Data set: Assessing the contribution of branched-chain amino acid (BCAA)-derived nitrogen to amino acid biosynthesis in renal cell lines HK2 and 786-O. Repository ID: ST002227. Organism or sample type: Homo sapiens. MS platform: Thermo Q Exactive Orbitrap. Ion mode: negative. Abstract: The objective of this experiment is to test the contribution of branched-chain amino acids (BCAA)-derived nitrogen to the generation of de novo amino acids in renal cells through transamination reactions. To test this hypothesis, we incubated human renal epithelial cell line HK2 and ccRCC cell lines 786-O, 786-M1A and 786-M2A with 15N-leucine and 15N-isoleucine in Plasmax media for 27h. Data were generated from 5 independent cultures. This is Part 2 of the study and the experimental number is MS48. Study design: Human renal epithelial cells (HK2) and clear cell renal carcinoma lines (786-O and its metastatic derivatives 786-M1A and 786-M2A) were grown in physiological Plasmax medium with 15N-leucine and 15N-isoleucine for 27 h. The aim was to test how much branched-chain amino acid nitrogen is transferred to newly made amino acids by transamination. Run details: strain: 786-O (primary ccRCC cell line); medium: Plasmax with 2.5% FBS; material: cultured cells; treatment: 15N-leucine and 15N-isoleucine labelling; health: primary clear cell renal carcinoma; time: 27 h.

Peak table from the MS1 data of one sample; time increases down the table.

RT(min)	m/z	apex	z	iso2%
5.59	257.980	1.2e5	-	-
5.59	255.881	1.1e5	-	-
5.59	247.783	1.1e5	-	-
5.59	260.980	8.8e4	-	-
5.61	330.861	3.3e5	-	-
5.61	117.069	1.9e5	-	-
5.61	163.896	1.9e5	-	-
5.64	222.764	6.8e5	-	-
5.64	171.847	5.7e5	-	-
5.64	258.782	3.8e5	-	-
5.64	323.945	3.0e5	-	-
5.64	182.824	1.6e5	-	-
5.64	226.760	1.4e5	-	-
5.64	287.991	1.2e5	-	-
5.64	313.695	1.0e5	-	-
5.64	167.057	1.0e5	-	-
5.66	224.762	5.2e5	-	-
5.66	220.766	3.0e5	-	-
5.70	325.943	6.2e5	1	47
5.70	186.074	3.2e5	-	-
5.70	226.067	1.2e5	-	-
5.70	214.033	8.6e4	-	-
5.72	285.993	1.1e5	-	-
5.72	269.745	1.1e5	-	-
5.74	121.029	6.9e5	-	-
5.74	137.986	3.6e5	-	-
5.74	273.993	3.5e5	-	-
5.74	275.991	3.4e5	-	-
5.74	267.747	1.4e5	-	-
5.74	240.143	1.1e5	-	-
5.74	179.035	1.0e5	-	-
5.76	214.832	3.9e5	-	-
5.76	212.834	3.7e5	-	-
5.76	216.830	1.6e5	-	-
5.80	132.030	8.1e5	-	-
5.80	117.069	2.7e5	-	-
5.80	221.800	2.3e5	-	-
5.80	225.795	1.7e5	-	-
5.80	123.115	1.7e5	-	-
5.80	295.979	1.1e5	-	-
5.82	125.900	6.7e5	-	-
5.82	223.798	3.1e5	-	-
5.82	127.897	2.6e5	-	-
5.82	257.733	1.0e5	-	-
5.82	259.731	8.8e4	-	-
5.84	178.815	7.6e5	-	-
5.84	176.817	5.1e5	-	-
5.84	180.812	3.8e5	-	-
5.84	190.015	3.6e5	-	-
5.84	182.810	8.8e4	-	-
5.84	230.007	8.7e4	-	-
5.89	213.783	3.7e5	-	-
5.89	215.781	2.4e5	-	-
5.89	211.786	1.8e5	-	-
5.89	214.783	1.0e5	-	-
5.91	98.967	9.8e5	-	-
5.91	219.186	9.5e4	-	-
5.93	208.028	3.7e5	-	-
5.95	93.019	1.1e5	-	-
5.97	123.902	8.8e5	-	-
5.97	92.928	2.9e5	-	-
5.97	169.032	9.2e4	-	-
5.97	377.075	8.7e4	-	-
5.99	136.891	9.9e5	-	-
5.99	94.925	2.7e5	-	-
5.99	201.072	2.2e5	-	-
6.01	170.833	5.5e5	-	-
6.01	76.970	1.9e5	-	-
6.01	359.056	1.2e5	-	-
6.04	173.828	5.1e5	-	-
6.04	288.085	4.5e5	1	35
6.04	195.810	1.2e5	-	-
6.04	281.150	1.1e5	-	-
6.04	375.077	1.0e5	-	-
6.06	115.053	3.8e5	-	-
6.06	154.037	2.5e5	-	-
6.06	125.900	1.5e5	-	-
6.06	151.061	1.2e5	-	-
6.06	172.842	9.2e4	-	-
6.06	199.805	9.0e4	-	-
6.08	331.127	9.6e5	1	34
6.08	168.836	3.4e5	-	-
6.08	212.033	2.1e5	-	-
6.08	283.950	1.6e5	-	-
6.08	175.061	1.1e5	-	-
6.10	103.999	5.1e5	-	-
6.10	78.919	2.0e5	-	-
6.10	197.807	1.7e5	-	-
6.10	417.064	1.2e5	-	-
6.10	264.108	1.2e5	-	-
6.12	176.056	8.5e5	-	-
6.12	255.034	1.4e5	-	-
6.12	341.909	1.3e5	-	-
6.12	343.906	1.2e5	-	-
6.12	147.030	9.1e4	-	-
6.14	187.037	9.6e5	1	32
6.14	225.992	7.1e5	-	-
6.14	172.829	2.9e5	-	-
6.14	149.045	2.9e5	-	-
6.14	227.989	2.8e5	-	-
